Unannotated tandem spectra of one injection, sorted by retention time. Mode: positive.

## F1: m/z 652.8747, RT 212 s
644.3630(1000)
133.0847(876)
644.8649(587)
642.8852(396)
177.1088(394)
89.0575(384)
642.3908(319)
633.8743(197)
645.8617(197)
481.2603(193)
641.8862(193)
283.1717(168)
277.0907(155)
393.2098(155)
394.2162(143)
155.0675(141)
375.1999(134)
287.1403(132)
633.3663(128)
243.1236(126)
265.1560(126)
426.2409(126)
245.1404(105)
284.1639(103)
113.0590(101)
444.1600(99)
131.0673(94)
645.3815(94)
650.8945(94)
437.2415(92)
359.7127(90)
261.1239(88)
439.2388(88)
600.8439(88)
622.3645(88)
645.3548(86)

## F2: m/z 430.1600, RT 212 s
315.1322(1000)
115.0846(957)
377.1657(728)
160.0415(539)
174.0570(431)
175.0877(320)
100.0738(317)
261.1079(295)
337.1256(260)
377.6679(254)
307.1211(247)
143.0801(244)
128.0500(239)
106.0636(224)
316.1310(191)
220.0793(171)
233.1157(164)
378.1578(161)
248.1375(151)
386.1671(149)
113.0282(146)
241.1073(144)
191.0745(141)
115.0203(134)
162.0375(134)
428.2205(128)
259.0737(126)
114.0349(121)
304.1075(121)
399.6549(121)
324.1341(118)
117.1004(116)
427.8849(116)
349.7841(111)
99.0896(108)
276.1294(108)

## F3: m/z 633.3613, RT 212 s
133.0851(1000)
89.0583(938)
630.8333(563)
622.3491(535)
630.3353(517)
622.8527(423)
631.3432(400)
177.1087(320)
199.1007(193)
437.2451(193)
305.1497(192)
243.1217(148)
287.1485(132)
393.2052(128)
195.1210(118)
221.1342(118)
623.3468(118)
375.1971(107)
380.9828(103)
349.1743(102)
371.2259(102)
623.8522(102)
111.0381(100)
401.2178(100)
587.3120(100)
294.1671(98)
376.2023(98)
393.7123(98)
448.2659(97)
507.2822(97)
307.1759(95)
155.0700(93)
525.2908(93)
206.1194(92)
331.1746(87)
327.1989(85)

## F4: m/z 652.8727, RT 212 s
644.8630(1000)
644.3599(950)
133.0834(771)
89.0589(650)
641.8864(600)
645.3568(461)
642.3836(362)
650.8985(323)
633.8640(313)
177.1121(312)
393.2057(279)
305.1563(275)
437.2397(263)
525.2798(214)
650.3939(206)
287.1479(179)
221.1376(175)
633.3745(169)
134.0862(163)
239.1504(152)
481.2571(152)
199.0894(148)
303.1397(137)
261.1281(129)
155.0666(127)
634.3724(119)
131.0727(110)
600.3421(106)
645.8567(106)
349.1802(104)
205.1474(102)
241.1105(102)
569.3160(100)
644.2805(100)
371.2187(96)
477.3204(96)

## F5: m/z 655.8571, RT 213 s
655.8526(1000)
644.3620(547)
652.8550(376)
644.8613(345)
89.0583(253)
133.0841(251)
652.3438(218)
645.3574(182)
653.8712(168)
653.3671(165)
481.2555(118)
177.1116(112)
349.1798(107)
261.1353(88)
569.3180(83)
305.1552(75)
437.2352(74)
217.1020(73)
111.0427(71)
654.3466(71)
87.0424(71)
393.2037(64)
331.1716(64)
525.2927(58)
394.2147(57)
287.1421(56)
645.8797(54)
459.2481(52)
178.1121(50)
525.7828(44)
630.3356(43)
653.8109(42)
243.1203(41)
591.8359(41)
503.2750(39)
622.8565(39)

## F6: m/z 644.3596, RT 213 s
89.0578(1000)
133.0840(850)
177.1086(404)
644.3670(359)
633.3660(285)
393.2091(256)
305.1598(249)
331.1704(240)
641.8912(229)
634.3777(191)
375.2143(157)
525.2906(146)
503.3054(141)
457.1938(132)
633.8641(132)
482.2648(128)
415.1816(123)
481.2693(121)
90.0623(117)
261.1276(117)
437.2139(114)
384.1974(112)
487.1332(105)
147.0910(103)
349.1804(99)
87.0416(96)
99.0413(94)
239.1545(94)
419.2149(94)
460.2781(94)
361.0961(90)
633.3110(90)
195.1217(87)
611.3389(83)
160.0254(81)
259.0616(78)

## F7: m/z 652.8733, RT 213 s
644.3601(1000)
133.0842(759)
652.8658(720)
644.8612(712)
89.0586(460)
645.3572(354)
641.8859(343)
642.3836(245)
393.2080(229)
633.3716(218)
481.2608(195)
177.1093(187)
642.8918(187)
305.1580(151)
113.0564(146)
134.0853(127)
221.1344(122)
195.1211(120)
525.2878(118)
239.1481(115)
419.2255(108)
437.2287(108)
415.2416(100)
87.0425(92)
111.0422(86)
634.8666(83)
645.8531(79)
650.9070(76)
375.1979(72)
243.1223(71)
371.2236(71)
503.2809(70)
287.1508(67)
634.3747(66)
254.1476(65)
338.1906(65)

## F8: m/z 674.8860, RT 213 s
674.8793(1000)
666.3770(771)
666.8741(679)
133.0842(661)
663.8992(414)
89.0584(391)
664.3992(263)
177.1117(220)
393.2067(205)
481.2654(199)
349.1818(184)
655.3829(176)
239.1495(169)
459.2829(166)
261.1277(161)
667.3788(129)
437.2331(127)
664.8972(119)
277.0971(118)
655.8918(109)
137.0515(103)
642.8931(94)
667.3239(91)
221.1349(89)
178.1108(88)
569.2900(86)
570.3155(84)
672.4562(84)
622.3524(83)
672.4058(83)
482.2693(81)
217.1037(79)
153.0520(78)
565.2795(78)
371.2255(76)
305.1630(73)

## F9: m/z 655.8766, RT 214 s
89.0583(1000)
133.0844(836)
644.3622(759)
177.1107(638)
652.3441(628)
644.8605(358)
653.3442(288)
481.2633(279)
652.8585(279)
393.2075(249)
287.1461(223)
437.2400(219)
371.1981(205)
419.2253(201)
305.1582(186)
463.2528(182)
221.1416(170)
426.2404(170)
239.1459(168)
87.0410(162)
645.3609(162)
265.1667(154)
155.0679(150)
331.1719(134)
283.1681(130)
645.8607(121)
630.8290(117)
95.0480(111)
306.1679(103)
327.2111(103)
654.3308(99)
201.1021(97)
371.2316(95)
347.1624(93)
277.0929(91)
376.2064(91)

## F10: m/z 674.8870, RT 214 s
666.3746(1000)
666.8784(537)
89.0584(454)
667.3774(440)
133.0835(423)
663.8920(317)
655.3826(244)
672.9167(214)
664.3979(194)
672.4075(192)
177.1091(161)
569.3183(131)
175.0943(129)
664.8928(123)
239.1474(116)
437.2377(105)
525.2909(101)
481.2588(101)
482.2623(92)
349.1822(83)
283.1736(74)
393.2154(74)
331.1758(70)
305.1540(70)
261.1213(69)
459.2747(63)
665.4128(62)
481.7634(59)
87.0459(57)
448.2656(55)
159.1027(54)
306.1645(54)
591.3023(54)
155.0685(53)
619.8758(52)
111.0427(52)

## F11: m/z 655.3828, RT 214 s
133.0836(1000)
644.3646(531)
89.0581(504)
652.3383(368)
652.8656(321)
177.1115(289)
644.8647(287)
111.0416(238)
645.3653(204)
239.1486(199)
283.1721(197)
653.3787(186)
404.7419(177)
371.2308(164)
287.1461(161)
644.8217(153)
221.1401(135)
331.1747(135)
195.1201(128)
611.3583(128)
622.3485(128)
481.2746(125)
175.0959(115)
160.0383(114)
419.2325(112)
90.0629(108)
87.0447(105)
95.0524(103)
459.2970(103)
305.1557(101)
107.0683(99)
653.8757(98)
157.0831(96)
437.2428(94)
612.1929(90)
635.3676(87)

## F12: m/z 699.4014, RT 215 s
688.3845(1000)
696.8983(779)
688.8876(713)
133.0850(554)
89.0577(517)
696.3674(433)
697.3950(415)
689.3988(261)
481.2596(224)
349.1791(177)
525.2852(159)
547.3199(137)
177.1114(135)
482.2614(127)
175.0937(126)
393.2135(108)
375.1997(103)
305.1675(95)
221.1379(93)
233.0681(92)
331.1682(89)
287.1419(85)
688.2804(84)
552.3086(82)
393.2445(81)
189.0416(79)
415.2557(79)
591.8303(77)
666.3781(77)
384.7053(76)
151.0917(74)
437.2371(74)
459.2810(74)
95.0510(72)
155.0737(71)
239.1473(71)

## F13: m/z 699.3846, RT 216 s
699.3806(1000)
688.3887(402)
696.8979(346)
696.3728(342)
697.4016(307)
688.8871(270)
89.0575(245)
133.0829(160)
481.2599(137)
177.1111(111)
689.3882(105)
525.2944(101)
349.1856(81)
437.2326(77)
305.1555(69)
393.2107(59)
131.0700(49)
261.1283(49)
287.1414(49)
155.0717(45)
415.2229(44)
674.8647(38)
689.8964(38)
371.2203(34)
277.0970(32)
199.0928(32)
327.2038(32)
569.3223(30)
113.0583(29)
419.2218(29)
548.3257(29)
637.3375(28)
611.8309(27)
482.2685(27)
695.9307(26)
239.1479(25)

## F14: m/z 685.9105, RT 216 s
89.0584(1000)
685.9150(987)
133.0829(803)
177.1128(352)
677.3989(251)
437.2360(235)
87.0436(225)
683.3507(171)
371.2276(168)
481.2512(165)
175.0904(162)
438.2439(152)
349.1794(146)
391.1945(136)
525.2881(130)
284.1713(127)
134.0880(124)
393.2011(124)
569.3028(121)
215.0488(114)
463.2530(114)
154.0311(111)
292.1006(108)
209.1057(105)
369.2182(105)
530.3021(105)
663.8546(105)
303.1478(102)
673.8912(102)
406.0640(98)
655.3464(98)
474.9162(95)
547.8117(95)
611.3231(95)
327.2016(92)
328.2127(92)

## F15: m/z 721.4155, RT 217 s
718.9091(1000)
710.4028(968)
718.3806(813)
719.4071(607)
133.0847(591)
89.0584(545)
710.9034(461)
481.2611(425)
719.9048(422)
711.4028(347)
525.2989(178)
305.1584(176)
87.0427(171)
155.0687(164)
711.9076(155)
243.1192(139)
95.0483(135)
331.1720(123)
349.1894(123)
463.2560(123)
265.1623(116)
393.2073(114)
261.1245(112)
266.1627(110)
375.2013(107)
688.3909(100)
234.0739(98)
284.1826(96)
437.2379(96)
134.0863(91)
653.3232(91)
708.9252(91)
260.1204(87)
283.1509(87)
696.3838(87)
326.0654(84)

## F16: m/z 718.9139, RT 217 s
133.0835(1000)
710.9051(917)
707.9266(741)
89.0583(686)
710.3990(600)
393.2057(425)
716.4279(420)
711.9050(331)
708.4287(290)
177.1069(278)
221.1403(247)
437.2383(194)
155.0678(177)
525.2828(163)
699.9311(153)
711.4110(145)
349.1743(141)
144.1010(137)
243.1202(131)
233.0704(129)
699.4190(129)
700.4207(125)
716.9500(116)
415.2635(114)
87.0422(110)
591.3054(106)
708.9299(106)
283.1675(104)
552.5865(104)
261.1306(102)
134.0888(98)
189.0445(98)
570.3145(98)
696.8625(92)
270.0633(90)
697.3719(90)

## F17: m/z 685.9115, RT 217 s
133.0847(1000)
177.1106(810)
89.0576(709)
265.1582(248)
677.4011(242)
677.8956(219)
128.0499(177)
393.2095(165)
263.1503(145)
243.1221(142)
217.1013(135)
283.1850(123)
415.2633(116)
507.1882(116)
517.1689(113)
544.3132(113)
554.9359(113)
595.7272(113)
179.1136(110)
283.1407(110)
437.2454(110)
678.8223(110)
368.7243(106)
472.2516(106)
567.1595(106)
355.1054(103)
419.2276(103)
459.2125(103)
201.1147(100)
195.1180(97)
219.1241(97)
331.1745(97)
343.9330(97)
602.3794(97)
622.0458(97)
106.0695(94)

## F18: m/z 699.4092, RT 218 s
133.0842(1000)
89.0588(957)
688.3873(726)
696.8971(657)
688.8873(553)
696.3630(341)
177.1080(321)
697.9034(296)
437.2372(295)
221.1377(248)
697.3945(219)
199.0913(180)
243.1259(176)
470.2710(174)
463.2581(169)
283.1754(163)
415.2513(163)
305.1549(137)
87.0424(122)
569.3107(113)
393.2145(111)
558.8221(111)
690.4139(111)
316.1877(110)
464.2814(108)
327.2007(101)
375.1957(97)
525.2809(93)
332.1872(92)
134.0858(88)
349.1807(86)
438.2335(86)
482.2619(86)
155.0715(81)
218.0954(79)
131.0683(75)

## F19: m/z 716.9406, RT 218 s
710.9045(1000)
710.4029(848)
89.0579(780)
133.0847(738)
707.9241(577)
481.2625(476)
708.4279(440)
87.0432(432)
177.1095(381)
437.2371(357)
711.4035(315)
221.1366(244)
525.2819(229)
708.9144(217)
514.0972(205)
699.4071(199)
507.2981(179)
393.2056(170)
613.3415(155)
175.0959(152)
569.3208(152)
155.0676(146)
477.2229(146)
716.9441(137)
213.1063(128)
591.2943(128)
271.1453(125)
349.1855(122)
568.6090(119)
691.0927(119)
710.0673(119)
652.7585(116)
702.4344(116)
173.9877(113)
239.1470(113)
482.8690(113)

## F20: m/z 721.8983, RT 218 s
721.8951(1000)
719.4109(572)
718.9085(492)
710.4011(439)
710.9055(376)
89.0587(351)
718.3835(339)
133.0854(319)
719.9224(261)
711.4015(143)
525.2853(142)
437.2324(134)
569.3069(127)
177.1107(89)
305.1578(89)
144.0993(74)
131.0680(72)
393.2074(72)
481.2701(70)
90.0632(69)
349.1826(69)
217.1028(62)
419.2299(62)
239.1519(61)
265.1649(59)
526.3032(58)
175.0982(57)
233.0695(53)
243.1215(52)
199.0971(50)
360.2065(50)
287.1488(49)
178.1140(47)
221.1386(46)
191.0965(44)
155.0678(42)

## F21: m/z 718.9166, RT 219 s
710.3975(1000)
718.9074(965)
710.9061(874)
133.0838(762)
716.4410(669)
707.9255(627)
89.0590(616)
711.4078(489)
177.1098(417)
711.9077(294)
481.2570(293)
708.4272(283)
221.1374(281)
716.9404(262)
287.1509(213)
525.2839(201)
134.0864(171)
87.0413(167)
131.0712(167)
144.0995(155)
283.1716(152)
393.2054(149)
327.1938(141)
708.9263(141)
375.2013(135)
699.4107(135)
265.1635(130)
349.1808(123)
699.9156(123)
272.1515(120)
95.0473(109)
415.2426(100)
707.8469(97)
709.9241(94)
371.2315(91)
130.0862(88)

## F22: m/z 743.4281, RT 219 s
740.9254(1000)
732.4164(774)
133.0835(661)
741.4329(659)
740.3931(447)
733.4198(411)
732.9111(407)
89.0583(359)
741.3802(293)
158.1173(235)
177.1091(221)
83.0477(214)
437.2316(182)
481.2699(180)
741.8961(176)
327.1996(174)
277.0920(162)
733.9152(158)
331.1686(146)
525.3056(142)
283.1720(130)
375.2065(126)
393.2168(120)
90.0600(116)
221.1413(104)
696.4064(102)
147.1139(100)
371.2321(98)
569.3079(94)
353.2202(90)
459.2870(86)
591.2957(84)
679.8999(84)
243.1143(80)
740.4575(76)
438.1960(72)

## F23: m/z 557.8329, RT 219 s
133.0850(1000)
89.0571(875)
549.3169(771)
557.8259(716)
546.8419(454)
177.1098(437)
188.1016(437)
547.3331(323)
549.8207(295)
505.2266(284)
243.1509(273)
393.2155(273)
550.3171(257)
527.3210(251)
205.7632(235)
483.5398(229)
276.1564(224)
541.2579(219)
265.1781(213)
320.1792(208)
540.6096(202)
159.0816(191)
221.1375(191)
221.1054(186)
465.0664(186)
556.1808(186)
254.1305(180)
548.3477(180)
144.0854(175)
242.1090(175)
251.0793(175)
549.7065(175)
517.0690(169)
174.0742(164)
435.2057(164)
166.0909(158)

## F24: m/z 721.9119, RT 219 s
133.0833(1000)
89.0592(689)
719.4041(533)
718.3831(346)
718.9016(337)
710.4022(329)
710.8966(289)
719.9169(266)
177.1118(254)
144.1004(206)
711.4014(193)
525.2910(166)
349.1791(152)
560.3441(134)
437.2326(131)
239.1506(123)
371.2264(120)
155.0662(116)
251.0767(116)
221.1350(115)
393.1981(115)
151.0946(110)
287.1518(110)
710.9375(110)
134.0883(108)
507.2771(108)
569.3045(108)
481.2581(93)
711.9178(93)
538.2982(86)
503.2992(85)
376.2077(83)
87.0426(81)
195.1208(81)
283.1747(81)
338.1889(81)

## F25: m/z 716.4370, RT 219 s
710.4030(1000)
710.9037(804)
707.9255(662)
144.0993(560)
133.0841(500)
708.4188(339)
89.0574(304)
716.4343(301)
349.1885(260)
708.9226(222)
711.4050(196)
287.1430(177)
221.1371(171)
195.1172(165)
482.2664(158)
463.2486(146)
569.3224(146)
567.3112(142)
353.2166(136)
158.0843(130)
514.1103(130)
262.1336(127)
493.6518(127)
690.2878(127)
700.4084(127)
633.2033(123)
705.9075(123)
531.7374(117)
117.1011(114)
443.4915(114)
677.4192(114)
100.0488(111)
439.2423(111)
610.3069(108)
699.9136(108)
166.0880(104)

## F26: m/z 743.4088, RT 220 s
743.4067(1000)
740.9216(407)
740.3995(345)
732.4122(268)
741.4333(249)
732.9196(216)
133.0846(213)
89.0594(189)
177.1104(134)
733.4211(99)
158.1163(83)
393.2059(75)
437.2336(67)
569.3173(61)
349.1810(58)
305.1578(55)
481.2599(50)
111.0435(43)
415.2558(41)
733.9286(35)
419.2338(35)
87.0426(34)
635.3434(34)
327.1964(32)
287.1492(31)
463.2557(31)
580.2987(31)
710.9013(31)
195.1232(30)
734.4146(29)
175.0951(28)
221.1368(28)
327.1723(27)
250.9902(25)
477.2368(25)
528.8381(25)

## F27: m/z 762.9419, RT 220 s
762.9316(1000)
89.0583(770)
133.0866(662)
751.9504(535)
177.1112(393)
754.4151(390)
754.9333(390)
755.4370(375)
760.4625(354)
760.9679(297)
752.4464(282)
743.4283(230)
759.3793(183)
437.2328(181)
435.2193(173)
755.9335(168)
752.9556(163)
481.2648(152)
570.3201(145)
525.2879(142)
87.0426(134)
459.2815(132)
113.0590(127)
199.0921(127)
737.8640(127)
233.0650(119)
239.1347(119)
221.1365(114)
697.3643(114)
419.2217(111)
729.9371(111)
448.2510(109)
472.2426(106)
635.3165(106)
322.9684(103)
509.3325(103)

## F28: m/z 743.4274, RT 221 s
133.0840(1000)
732.4175(659)
89.0580(658)
740.9261(584)
741.4206(476)
732.9177(408)
177.1100(356)
740.3887(306)
481.2644(273)
87.0430(243)
733.4171(169)
419.2353(144)
158.1164(142)
221.1401(134)
437.2337(128)
135.0718(107)
261.1326(107)
525.2930(99)
526.2935(99)
327.2043(98)
570.3257(96)
195.1195(95)
393.2084(91)
349.1781(90)
265.1588(88)
734.4147(85)
243.1222(80)
283.1730(76)
375.1989(73)
463.2562(73)
482.2672(73)
569.3226(73)
113.0565(71)
489.2682(71)
151.0880(69)
283.1153(69)

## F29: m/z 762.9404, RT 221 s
762.9340(1000)
754.4286(429)
133.0848(380)
89.0579(366)
752.4517(354)
760.9703(349)
754.9274(318)
751.9469(293)
760.4544(244)
177.1100(237)
481.2635(147)
743.4386(106)
87.0427(104)
221.1435(104)
752.9482(103)
437.2327(99)
755.4113(88)
371.2278(81)
743.9318(73)
755.9435(68)
755.4471(62)
239.1440(59)
199.0942(58)
393.2065(58)
525.2864(58)
463.2514(57)
415.2719(56)
95.0492(56)
702.3855(55)
353.2145(54)
697.3507(52)
277.0926(51)
261.1274(50)
375.1960(50)
756.4573(50)
245.1307(49)

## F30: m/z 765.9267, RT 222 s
765.9200(1000)
762.9393(735)
133.0840(639)
763.4403(632)
762.4134(491)
754.4314(413)
754.9274(368)
89.0565(314)
763.9474(273)
437.2332(249)
177.1082(229)
525.2881(182)
755.9331(152)
755.4213(136)
349.1819(129)
305.1548(123)
481.2602(110)
113.0606(108)
569.3172(100)
371.2312(97)
287.1431(82)
134.0891(80)
137.0584(80)
251.0894(77)
261.1293(77)
144.0984(75)
613.3310(69)
741.6304(69)
307.1490(65)
175.0961(64)
262.1255(64)
521.9481(62)
536.8268(62)
607.3380(62)
321.1369(61)
463.2503(61)

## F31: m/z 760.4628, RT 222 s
754.4285(1000)
133.0857(906)
89.0577(759)
752.4507(678)
754.9303(544)
751.9644(441)
525.2902(406)
177.1115(378)
760.4656(369)
481.2525(244)
570.3174(231)
569.3193(200)
437.2322(197)
755.4238(197)
287.1436(194)
221.1364(184)
752.9385(184)
393.2090(172)
349.1858(159)
87.0410(153)
158.1180(153)
415.1865(147)
111.0439(141)
331.1773(131)
155.0671(128)
544.1716(119)
613.3292(119)
621.6226(119)
659.7485(119)
741.4188(119)
132.0789(116)
298.1204(116)
530.7383(112)
88.0497(109)
750.9322(109)
305.1679(106)

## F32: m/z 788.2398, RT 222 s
788.2402(1000)
629.2035(642)
208.0417(604)
271.0730(497)
487.1279(356)
160.0415(271)
143.0802(262)
333.0893(257)
166.0317(255)
646.1627(244)
630.2029(227)
182.0248(208)
784.9597(151)
445.1154(138)
140.0156(131)
785.4505(130)
225.0673(111)
272.0769(107)
254.0462(94)
259.0714(85)
133.0857(85)
647.1637(84)
488.1283(83)
234.0873(79)
328.0982(76)
785.9655(76)
776.4439(73)
776.9410(69)
132.0413(65)
648.1630(58)
786.4555(57)
631.2015(56)
209.0447(55)
89.0576(55)
334.0956(54)
213.0643(53)

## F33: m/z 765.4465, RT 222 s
762.9458(1000)
763.4287(901)
89.0592(838)
133.0848(786)
754.4294(478)
177.1115(418)
158.1142(396)
762.4037(338)
754.9142(313)
763.9318(286)
305.1555(281)
481.2576(256)
239.1486(249)
371.2329(199)
426.2460(199)
437.2320(184)
137.0611(177)
547.3341(172)
221.1454(162)
525.2745(159)
139.0713(157)
283.1709(152)
761.4669(152)
507.2871(147)
657.3568(144)
740.4037(144)
217.1042(137)
419.2242(137)
331.1679(127)
393.2043(124)
269.1347(119)
744.4817(114)
463.2667(107)
111.0428(104)
416.2465(102)
287.1573(99)

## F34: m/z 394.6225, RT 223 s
160.0423(1000)
143.0802(673)
208.0403(309)
140.0171(235)
271.0714(212)
114.0352(208)
166.0314(190)
182.0267(150)
115.0493(140)
132.0415(87)
162.0393(80)
225.0791(76)
333.0917(65)
149.0049(58)
259.0731(54)
118.0662(51)
234.0916(50)
144.0931(46)
272.0760(41)
209.0365(40)
390.1018(40)
217.0623(39)
179.0967(35)
253.0526(35)
115.0200(34)
183.0312(34)
299.1090(33)
390.2545(33)
218.0280(32)
117.0667(31)
198.9718(31)
305.0876(30)
105.0626(29)
346.1017(29)
80.0532(28)
116.0319(27)

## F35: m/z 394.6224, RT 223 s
160.0407(1000)
143.0799(831)
208.0392(319)
271.0718(305)
114.0356(228)
140.0147(198)
333.0892(195)
166.0300(178)
182.0253(126)
225.0665(112)
144.0830(104)
234.0822(84)
161.0482(74)
106.0644(65)
254.0515(64)
146.0655(53)
209.0442(44)
259.0782(41)
142.0307(40)
274.1237(40)
392.1938(40)
145.0215(39)
152.0679(39)
162.0398(39)
201.0618(39)
304.0878(35)
328.0985(35)
215.0899(35)
198.0945(32)
161.0711(31)
230.0666(31)
167.0278(30)
168.0169(30)
229.0694(30)
377.2963(30)
342.0136(28)

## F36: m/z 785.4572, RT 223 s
208.0415(1000)
271.0728(827)
629.2023(736)
487.1262(591)
143.0803(564)
166.0308(502)
646.1655(474)
333.0879(387)
160.0414(378)
182.0263(356)
140.0154(243)
225.0665(188)
445.1151(187)
259.0688(152)
469.1156(140)
201.0664(130)
132.0417(125)
234.0842(124)
630.2018(121)
209.0440(117)
376.0950(117)
89.0582(113)
647.1720(111)
427.1039(107)
272.0775(106)
274.1172(103)
133.0844(99)
328.0933(95)
776.4371(91)
254.0476(86)
785.4588(83)
488.1316(82)
334.0919(75)
287.0864(73)
518.1728(72)
260.0721(70)

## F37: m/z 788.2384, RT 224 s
788.2382(1000)
208.0417(609)
629.2006(556)
271.0730(516)
487.1274(394)
143.0799(310)
646.1645(281)
160.0412(260)
182.0267(231)
333.0895(227)
166.0317(219)
630.2052(160)
140.0152(137)
225.0667(129)
784.9520(121)
445.1152(116)
488.1273(116)
647.1635(104)
209.0439(93)
272.0768(93)
259.0715(90)
785.4539(80)
427.1028(74)
631.2027(68)
133.0844(68)
518.1721(68)
234.0853(64)
254.0458(63)
213.0630(57)
173.0703(53)
469.1164(52)
89.0582(51)
201.0633(48)
334.0907(47)
177.1098(46)
132.0426(42)

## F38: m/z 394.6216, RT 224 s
160.0415(1000)
143.0817(641)
208.0399(635)
166.0313(390)
271.0692(223)
140.0169(183)
114.0346(177)
157.0750(143)
182.0273(133)
161.0454(129)
132.0435(116)
335.1009(82)
207.0767(80)
159.1139(74)
183.0355(74)
94.0694(72)
207.0483(68)
133.0513(66)
389.1701(66)
254.0491(62)
115.0132(60)
162.0284(60)
340.9652(58)
115.0488(56)
234.0917(56)
272.0649(56)
141.0244(54)
217.0556(52)
292.0859(52)
334.0945(52)
305.0889(50)
199.8660(48)
201.0646(46)
333.1001(46)
160.0141(44)
194.0188(44)

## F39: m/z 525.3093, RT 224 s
89.0583(1000)
133.0849(788)
177.1093(713)
87.0436(342)
221.1377(242)
415.2583(208)
327.2007(163)
131.0681(136)
107.0688(134)
219.1171(132)
175.0945(127)
459.2889(123)
375.2003(117)
482.1819(110)
201.1117(104)
492.0021(104)
353.2184(102)
265.1602(95)
255.1507(91)
135.0712(85)
243.1161(83)
416.2502(81)
178.1109(79)
347.1441(79)
371.2367(79)
459.2157(79)
223.1525(78)
309.1979(78)
419.2303(78)
183.0745(76)
227.0566(76)
257.1376(76)
283.1758(76)
505.3002(76)
181.1210(74)
309.0424(74)

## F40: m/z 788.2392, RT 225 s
788.2400(1000)
208.0425(506)
629.2054(461)
271.0741(415)
487.1304(288)
646.1627(265)
143.0801(191)
630.2032(186)
160.0405(159)
333.0891(146)
166.0317(136)
488.1348(135)
140.0157(127)
182.0253(122)
225.0656(120)
785.4578(95)
445.1120(93)
133.0850(78)
89.0573(77)
647.1664(75)
784.9531(72)
209.0442(69)
469.1203(69)
631.2058(68)
272.0738(66)
144.0849(66)
254.0492(65)
132.0433(63)
376.0926(58)
177.1066(57)
234.0863(57)
274.1168(51)
518.1691(47)
776.9485(46)
648.1523(42)
201.0673(40)

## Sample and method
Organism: Homo sapiens
MS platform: maXis
Preparation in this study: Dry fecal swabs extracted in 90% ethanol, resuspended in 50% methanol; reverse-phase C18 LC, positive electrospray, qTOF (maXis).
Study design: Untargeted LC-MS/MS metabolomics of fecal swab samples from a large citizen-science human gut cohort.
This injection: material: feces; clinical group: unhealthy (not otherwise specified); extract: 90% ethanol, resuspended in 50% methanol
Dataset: AmericanGut3K dataset
Tags: Fecal
